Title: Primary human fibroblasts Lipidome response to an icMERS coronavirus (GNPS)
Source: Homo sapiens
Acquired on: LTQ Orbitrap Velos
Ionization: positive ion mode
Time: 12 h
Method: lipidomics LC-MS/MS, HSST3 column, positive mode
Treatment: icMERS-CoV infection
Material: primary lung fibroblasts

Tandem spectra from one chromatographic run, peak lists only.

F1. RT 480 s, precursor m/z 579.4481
144.0845	100
519.4477	77
204.1480	68
547.3888	20
203.1522	19
561.3521	10
309.2820	8
579.4435	6
562.5224	5
521.5205	5
518.2176	4
568.0138	4
503.4728	4
143.1876	3
570.8382	3
144.8148	2
204.8647	2
520.7200	2
485.4531	2
516.7704	1
535.3996	1
239.2372	1

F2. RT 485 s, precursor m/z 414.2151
397.2781	100
396.2374	56
379.2475	39
395.3350	19
353.3951	17
351.2721	16
270.3110	12
382.3239	11
354.2607	11
337.2576	10
256.2889	10
369.3460	9
355.3069	8
381.3468	7
326.8600	6
255.1117	6
312.2586	6
386.2142	6
313.2194	5
398.6738	5
370.2339	5
342.2144	5

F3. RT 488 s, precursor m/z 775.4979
399.2435	100
398.2400	58
400.2461	57

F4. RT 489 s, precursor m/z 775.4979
399.3200	100
400.3115	61
398.3253	60
401.2788	1

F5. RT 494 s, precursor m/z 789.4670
772.5709	100
414.2708	74
604.6625	54
771.5890	13
603.7034	7
757.5691	6
745.5543	4
728.7015	4
659.5015	4
415.1430	3
731.2075	3
729.4786	3
696.1567	3
753.6595	2
491.1984	2
270.1906	2
237.1967	2
599.4263	2
552.5654	2
700.3341	2
425.0031	2
683.4126	2

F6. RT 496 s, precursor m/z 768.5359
751.6132	100
760.0752	31
633.6848	25
590.5271	23
750.3748	22
709.0448	21
705.4385	20
624.6107	20
676.0500	15
393.4522	15
385.1786	14
641.7863	14
598.6457	12
583.6136	9
465.0995	9
623.6777	8
704.3699	8
261.2224	7
730.2349	6
300.0763	6
731.3473	5
336.1352	4

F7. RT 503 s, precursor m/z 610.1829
285.0086	100
355.0684	99
299.0607	51
221.0833	49
149.0443	46
239.0939	34
281.0502	27
400.9831	26
418.9939	20
344.9747	18
167.0548	14
266.9980	12
415.0349	8
225.0419	8
268.9776	4
359.0276	4
326.9646	3
263.1593	3
339.0374	3
163.0721	2
341.0154	2
147.0645	1

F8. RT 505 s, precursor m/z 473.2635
455.3710	100
441.3513	53
456.3419	49
454.4425	38
415.3684	32
265.2656	31
253.2526	29
425.3709	21
102.1108	17
413.2870	14
426.3378	14
221.1410	12
437.4971	12
464.8384	11
255.2721	11
357.4056	10
427.3816	10
397.4252	9
233.2632	8
399.3237	8
341.2898	8
283.1703	8

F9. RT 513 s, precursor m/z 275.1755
257.1182	100
219.1432	46
247.1470	35
258.0663	34
229.1529	21
215.0848	18
149.0814	12
231.2717	11
239.1085	10
153.1134	10
201.1374	9
217.1285	8
191.1017	8
233.0960	7
187.1466	7
203.2603	7
189.2076	6
135.1398	5
205.1361	5
240.1762	4
177.1590	4
173.1169	4

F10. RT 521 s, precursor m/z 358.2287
358.2248	100
302.1855	54
191.1060	12
144.1015	11
123.1165	3
161.0956	2
275.1742	2
135.0803	1
216.1223	1
274.0769	1

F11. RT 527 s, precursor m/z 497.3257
410.2196	100
195.0991	17
123.0804	17
264.1954	13
116.1068	11
123.0415	11
412.2126	10
379.2367	9
179.1048	9
323.2144	9
253.1348	9
97.0661	8
236.1928	8
209.0795	8
179.0678	7
100.9192	7

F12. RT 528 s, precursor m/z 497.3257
479.3440	100
410.3095	81
439.3253	38
480.3633	38
437.2325	35
423.3952	17
465.3069	17
461.4140	12
367.2953	11
365.3373	10
488.8545	10
451.3445	9
421.3384	9
409.3241	9
327.2344	9
462.3870	8
379.2759	8
464.6879	8
438.4636	7
478.2968	7
467.1595	7
279.1832	7

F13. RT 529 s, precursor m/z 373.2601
355.3202	100
356.2413	85
317.2906	63
327.2804	16
313.2787	12
316.3602	9
299.2783	7
271.2206	7
337.2426	6
283.3114	6
329.2461	6
255.1314	6
357.3228	6
187.1716	5
341.2497	5
315.2484	5
300.1892	5
359.3834	4
289.3466	4
303.3268	4
197.1594	3
345.3235	3

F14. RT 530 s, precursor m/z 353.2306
335.2361	100
321.2665	21
293.1632	17
307.2234	17
317.2236	13
295.1329	9
277.2112	9
269.0830	8
171.0979	8
265.1693	7
251.1974	6
336.3149	6
297.1700	5
279.2801	4
123.1020	4
213.1311	3
275.2588	3
149.0170	3
153.0972	3
211.1588	3
137.0594	3
165.0665	3

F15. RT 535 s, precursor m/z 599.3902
298.2000	100
385.2837	83
467.4122	82
416.2519	53
216.0937	52
302.2347	30
581.3991	12
184.1112	9
538.5110	5
424.4197	5
166.1617	4
582.4333	4
541.4099	3
411.3775	3
159.0070	3
298.9447	3
202.1219	3
539.3694	3
242.1958	2
567.3619	2
525.5606	2
499.4195	2

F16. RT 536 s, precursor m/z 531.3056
513.4677	100
499.3536	56
376.3963	47
471.3159	47
473.4163	42
514.2994	30
391.3189	23
387.2455	19
442.9686	19
455.4041	17
457.4347	15
512.7169	15
496.3641	13
418.3845	13
411.3549	13
472.5171	11
399.2993	11
343.2557	11
311.2192	10
419.3512	10
392.3922	8
351.3865	8

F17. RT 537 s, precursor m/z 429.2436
412.2552	100
341.0182	23
318.9101	12
411.3393	7
413.1615	3
369.2393	3
303.3047	2
397.2289	2
353.2319	2
209.0412	1
393.2976	1

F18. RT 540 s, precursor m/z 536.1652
299.0610	100
281.0505	56
149.0445	47
415.0355	45
344.9752	19
359.0275	16
167.0550	15
223.0629	9
221.0836	9
341.0167	8
239.0940	6
326.9650	4
225.0423	3
503.1055	3
147.0650	3
355.0687	2
297.0816	2
102.1277	1
283.0290	1

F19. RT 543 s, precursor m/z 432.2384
105.0695	100
331.1293	93
387.1920	83
98.9838	83
133.0853	52
121.0644	30
362.0262	26
414.2666	21
113.0593	20
348.2254	19
414.0811	17
99.0440	15
208.9527	14
361.0163	13
344.0173	11
302.1724	11
177.1114	10
157.0848	10
99.0803	9
101.0586	8
243.9356	7
375.2938	7

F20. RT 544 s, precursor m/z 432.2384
415.3058	100
387.2525	81
414.3965	29
320.9702	21
323.0545	18
344.1593	9
369.3215	9
400.4403	6
322.0723	6
397.3546	6
320.1414	6
211.0874	5
396.3258	5
372.3722	4
388.1950	4
355.3042	4
319.0558	4
123.1155	4
343.1568	4
281.2794	3
413.7302	3
385.7378	3

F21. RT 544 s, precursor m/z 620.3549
201.1112	100
202.1146	65
403.2211	41
129.0542	37
203.1164	30
402.2188	29
183.1009	28
111.0437	27
603.3250	21
330.1611	17
401.2159	16
331.1639	16
184.1041	15
255.1581	12
329.1584	12
130.0575	11
256.1617	9
112.0471	9
385.2115	9
531.2688	8
101.0595	8
384.2080	7

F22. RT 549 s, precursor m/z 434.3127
376.2578	100
115.0750	84
129.0905	79
416.2885	50
350.2425	50
434.3124	37
249.1595	11
98.9842	8
334.7265	5
97.0649	5
123.1163	4
319.2994	4
260.1391	4
159.1547	4
131.0355	3
383.2416	3
152.0235	3
212.1368	3
180.1156	3
131.8820	3
377.2667	3
377.2877	3

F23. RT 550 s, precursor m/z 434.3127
417.2746	100
416.3604	73
376.3115	37
434.3155	14
334.6601	7
357.3474	5
389.3302	5
323.0727	4
399.2184	4
418.3997	3
385.0735	3
415.4229	3
350.3639	2
388.3674	2
349.2401	2
374.2540	2
209.1596	2
402.3863	2
322.0744	2
398.4921	2
390.2598	2
323.9074	2

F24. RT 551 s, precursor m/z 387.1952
331.1296	100
105.0697	14
175.0149	13
387.1919	11
275.0672	9
231.0773	8
101.0596	2
227.0461	1

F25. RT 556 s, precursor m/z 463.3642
376.2587	100
407.1010	12
446.1791	7
463.3592	6
275.0071	4
460.7214	3
395.9752	2
306.3007	2
236.9337	2
428.6746	2
242.9617	2
326.3060	2
452.9449	2
212.8911	2
273.2098	2
245.1208	2
108.0229	2

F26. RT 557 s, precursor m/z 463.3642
376.3189	100
446.2398	30
407.2063	20
445.3701	15
376.9226	6
405.3537	5
403.2259	4
390.4645	3
431.3521	3
404.2602	3
444.3313	2
417.3868	2
427.3200	2
387.3132	1
419.4085	1
389.3750	1
388.3763	1

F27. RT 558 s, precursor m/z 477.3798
102.1011	100
439.3557	49
460.3744	41
459.3297	39
477.3780	32
376.3610	30
390.4408	14
417.2936	14
441.3864	12
445.3217	12
419.3431	11
468.9030	10
364.3324	9
433.2392	7
458.4889	7
347.2933	7
418.3271	4
440.3803	4
365.4173	4
403.3355	4
431.4612	3
432.3522	3

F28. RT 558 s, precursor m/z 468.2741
410.2198	100
123.0801	37
140.1427	26
384.2291	23
164.1060	21
138.1267	20
147.9524	20
412.2646	19
293.8377	19
222.1492	19
137.0172	19
110.0029	19
119.1244	18
145.8429	18
142.9639	16
214.7776	16
300.8571	16

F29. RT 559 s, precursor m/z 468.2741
450.3485	100
410.3092	91
451.3296	64
449.4023	22
408.3541	21
394.4245	17
436.2879	16
382.9964	13
433.2990	12
409.2952	11
432.3899	11
422.3534	10
381.3694	9
423.4815	9
365.2953	9
393.4400	9
405.3694	8
452.3595	8
379.2798	8
267.1500	8
338.3159	7
424.2542	7

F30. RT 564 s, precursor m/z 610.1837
355.0687	100
285.0088	29
221.0835	25
299.0608	21
149.0444	16
239.0940	16
281.0502	12
400.9835	11
415.0351	9
418.9942	7
344.9751	5
167.0548	4
266.9980	3
225.0423	3
489.0541	2
373.0791	2
339.0369	1
359.0288	1
268.9771	1

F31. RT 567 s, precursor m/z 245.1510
227.2176	100
217.2179	60
187.1355	54
213.2298	48
203.2448	34
201.2101	24
228.1373	18
199.1782	16
122.9709	16
175.2134	14
185.1361	14
149.1003	13
121.0984	8
133.1703	8
147.0755	7
151.1342	7
135.0302	7
141.1069	6
137.1174	5
132.0473	5
163.0691	4
129.0259	3

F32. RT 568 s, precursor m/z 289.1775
271.2124	100
259.2019	66
106.1220	31
261.2577	30
149.1080	20
243.1971	18
247.2399	15
229.2496	15
231.2644	14
253.2840	10
233.2814	10
191.2154	9
272.2036	9
189.2048	8
215.2097	8
219.2314	7
245.2506	7
227.2158	7
179.1844	6
151.1546	6
107.1481	5
254.2174	4

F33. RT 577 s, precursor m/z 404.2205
376.2582	100
251.1605	38
292.2011	21
333.2380	15
302.1853	10
320.1967	5
252.1651	4
334.2402	4
320.1599	3
332.1583	3
154.0855	3
386.2365	2
123.0801	2
248.1017	2
151.0732	2
233.1168	2
115.0742	2
233.1495	2
113.0596	1
109.1009	1
99.0438	1
97.0641	1

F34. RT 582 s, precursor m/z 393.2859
309.1992	100
375.2460	55
308.1959	28
208.1158	4
207.1118	3
225.1417	2
291.1882	1
376.2556	1
361.2335	1
224.1395	1

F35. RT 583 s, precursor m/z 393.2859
376.2742	100
375.2964	59
374.3127	38
308.2061	7
309.2180	6
377.1716	3

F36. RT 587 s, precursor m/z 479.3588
193.0618	100
423.1321	86
163.0513	71
179.0461	48
308.1960	45
161.0357	30
374.2423	17
102.1275	15
392.2527	13
165.0670	12
189.0304	9
367.0698	9
447.1682	8
245.0926	7
103.1308	7
273.0276	7
149.0357	5
391.1052	4
175.0152	3
147.0200	2
207.1114	2
369.1841	2

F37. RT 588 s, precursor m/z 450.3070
392.2527	100
308.1956	58
374.2421	36
377.2608	17
99.0440	3
97.0645	2
209.1156	2
164.1066	2
123.0801	1
141.0632	1
108.1395	1
95.0859	1
97.8633	1
130.1606	1
315.3157	1
383.7138	1

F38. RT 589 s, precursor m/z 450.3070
392.3239	100
376.3319	13
432.3750	8
377.3726	8
433.3838	7
405.2670	4
391.2742	3
393.2039	3
390.3830	2
418.3102	1
415.3224	1
404.2557	1
414.4614	1

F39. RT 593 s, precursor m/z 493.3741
392.3056	100
102.0935	66
380.2798	30
493.3788	27
475.3497	26
381.3086	21
476.4150	15
435.3582	10
461.3076	8
433.3889	6
118.1443	5
417.3763	4
419.3836	4
261.1783	4
363.2444	4
338.3730	3
405.4070	3
474.3422	3
484.7253	3
321.3386	3
393.3183	3
449.3392	3

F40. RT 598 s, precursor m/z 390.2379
306.2329	100
307.1821	18
372.3055	10
289.2074	6
362.2961	5
334.1921	4
223.1227	3
288.1610	3
373.2337	3
333.2136	2
358.2804	2
371.3932	1

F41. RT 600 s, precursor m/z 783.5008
392.2486	100
765.5502	28
766.5254	28
723.5992	20
374.3966	18
751.6276	17
393.1693	10
557.4872	10
593.5203	9
565.4946	9
397.1855	8
421.3710	7
767.6758	7
672.6600	7
381.2587	7
725.4650	7
695.4644	7
595.4220	7
748.6783	7
651.5245	7
730.4706	7
627.6360	6

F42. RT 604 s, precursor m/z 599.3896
298.1852	100
184.1731	42
499.3793	38
385.2402	26
216.0949	24
581.3353	21
467.3713	19
302.2312	13
311.2207	13
567.3430	7
541.5270	7
582.2330	7
539.4739	7
523.5001	6
564.5611	4
166.1947	4
459.4192	4
309.3112	4
416.2257	3
511.4713	3
242.1226	3
536.3817	3

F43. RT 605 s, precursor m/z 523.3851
132.1149	100
505.3150	65
463.3437	18
506.3236	13
465.3344	11
491.4884	8
507.1412	7
392.3532	6
464.3364	5
393.3769	5
436.3976	4
514.4779	4
479.3344	4
421.3888	4
487.3889	3
337.0638	3
411.4357	3
385.2988	3
439.3787	3
480.3220	3
477.4925	3
447.3937	3

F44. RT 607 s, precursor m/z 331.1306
275.0399	100
313.1621	56
175.0519	40
231.0377	35
209.0319	15
314.2239	13
253.0894	9
149.1531	8
285.2133	7
299.2640	7
295.3267	6
271.1724	6
273.2205	6
181.0872	6
227.1056	5
301.2530	4
303.1382	4
289.2413	4
255.1197	4
247.2378	4
83.1164	4
287.1220	4

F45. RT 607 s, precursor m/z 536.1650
299.0608	100
281.0503	55
149.0443	48
415.0351	44
344.9751	20
359.0273	15
167.0549	14
221.0834	10
223.0627	9
341.0166	8
239.0941	7
144.1378	4
326.9642	4
225.0419	4
503.1056	3
355.0682	3
147.0653	2
468.1597	1
297.0814	1
411.0945	1

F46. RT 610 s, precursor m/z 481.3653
394.2992	100
393.2957	82
463.3464	22
392.3123	21
421.2488	8
423.3372	6
449.3269	5
425.2782	3
422.1930	3
462.4187	3
351.2623	3
445.4049	2
472.3770	2
309.2078	2
437.3918	2
407.2856	2
395.1550	2
435.5293	2
397.3013	2
295.2217	2
375.3448	2
349.2672	2

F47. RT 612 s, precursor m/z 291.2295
221.1503	100
291.2280	27
151.0723	10
207.1360	1
123.1165	1

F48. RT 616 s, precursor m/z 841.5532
656.6906	100
823.6880	39
824.7560	27
655.7732	17
743.7047	15
407.2595	14
682.3599	13
779.5791	12
806.6860	12
609.4774	11
783.5575	11
805.5226	10
585.4398	10
823.0442	9
671.9557	8
759.7018	8
597.7885	8
393.2643	7
833.3666	7
739.5627	7
797.2368	6
495.2505	6

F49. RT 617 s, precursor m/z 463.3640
376.2585	100
463.3621	34
102.1268	6
123.0798	6
445.2838	5
407.1399	5
460.7328	5
445.3363	4
128.9534	4
291.2239	3
95.0855	3
445.2153	3
385.2058	3
433.8974	3
193.7867	3
95.9135	2
270.0483	2
283.3296	2
131.8300	2

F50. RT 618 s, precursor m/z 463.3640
376.3420	100
446.2354	66
445.4947	60
431.2887	13
405.4020	13
403.2920	12
407.3022	10
417.4324	7
444.5211	6
377.2965	5
428.3574	5
363.2864	5
387.3873	5
375.4290	5
427.3360	4
404.2158	4
406.4941	3
361.3042	3
399.4859	3
379.3520	3
389.2918	3
307.2811	3

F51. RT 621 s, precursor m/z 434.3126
350.3468	100
417.4043	81
416.4061	59
425.9772	42
323.0584	42
376.4364	36
392.4021	17
332.3837	12
165.1285	12
325.1062	11
321.1410	10
166.2054	10
374.4287	9
388.3456	8
399.2896	8
389.2903	7
402.3920	7
211.0675	7
322.0848	7
304.0666	6
308.2849	6
375.2967	5

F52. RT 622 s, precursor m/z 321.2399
251.1412	100
303.1983	60
221.1400	23
245.1855	12
263.1511	12
285.2744	10
209.0947	8
247.2292	8
291.3176	7
265.2120	7
151.1713	6
195.1264	6
289.1881	6
279.2555	6
252.0039	5
275.2521	5
304.3267	5
123.1269	5
237.1967	4
181.2347	4
235.2650	3
137.1289	3

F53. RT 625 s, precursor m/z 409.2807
391.3620	100
392.3093	81
349.2563	16
336.2624	10
377.3076	9
311.2397	9
363.3300	8
351.2036	6
283.1708	6
239.2086	6
374.2409	5
321.3613	5
393.2299	5
373.2901	5
341.3023	4
277.2300	4
274.1219	4
352.4349	4
353.3518	4
310.2310	4
297.2708	4
309.2740	3

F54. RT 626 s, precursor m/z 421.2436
319.1699	100
376.2927	40
337.1957	16
375.3103	6
403.3395	5
320.0916	4
404.2716	2
377.2682	1
235.1071	1

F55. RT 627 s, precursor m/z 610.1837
355.0685	100
285.0086	29
221.0833	26
299.0607	22
149.0443	16
239.0938	15
281.0501	12
400.9832	10
415.0350	9
418.9936	7
344.9752	5
167.0547	5
266.9978	3
225.0423	2
489.0528	2
373.0797	2
359.0276	1
326.9650	1
339.0373	1

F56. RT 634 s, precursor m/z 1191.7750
1160.9763	100
1106.4958	56
891.5096	52
1159.6621	48
1072.5048	47
1174.3016	46
1050.5199	38
1147.5977	34
851.6039	31
1015.7411	25
837.7780	23
1105.0903	22
1007.7471	22
876.0897	20
1040.1145	20
1135.4149	19
1116.1761	19
907.5219	19
489.1129	17
500.3553	14
335.1863	13
238.9440	12

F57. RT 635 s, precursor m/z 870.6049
852.6576	100
835.5819	78
853.5557	67
803.7247	55
685.8267	51
812.6538	47
861.8130	41
826.5787	26
346.0755	26
785.5525	26
821.7974	25
806.3442	24
810.7314	24
838.5068	24
635.6512	23
654.9661	22
854.3324	21
817.6777	21
776.4176	20
805.7255	20
705.5760	18
323.7259	17

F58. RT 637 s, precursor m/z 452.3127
393.3448	100
394.3563	31
392.3702	20
435.3568	15
434.4054	14
411.2415	4
417.4021	3
433.4918	2
317.3433	2
389.3426	2
416.4488	2
421.4673	1
420.4234	1
360.3473	1
406.4035	1
344.2097	1

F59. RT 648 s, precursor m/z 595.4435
144.1294	100
535.4147	69
204.2552	65
577.5115	50
537.3661	16
563.4590	13
578.4489	13
503.3046	12
560.5612	9
519.5302	7
507.5222	7
584.3478	7
551.4113	6
531.3981	6
409.3311	6
549.1641	6
521.5286	6
495.4160	6
437.3453	5
365.3315	5
586.7549	5
494.3883	5

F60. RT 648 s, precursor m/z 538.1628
301.0577	100
299.0605	82
417.0331	77
149.0442	73
283.0472	52
281.0500	48
300.0609	38
346.9728	28
167.0547	23
361.0243	21
282.0502	19
199.1680	19
151.0408	18
150.0432	11
416.0352	11
221.0833	11
223.0639	11
344.9744	10
345.9750	9
415.0339	9
343.0145	9
239.0938	8
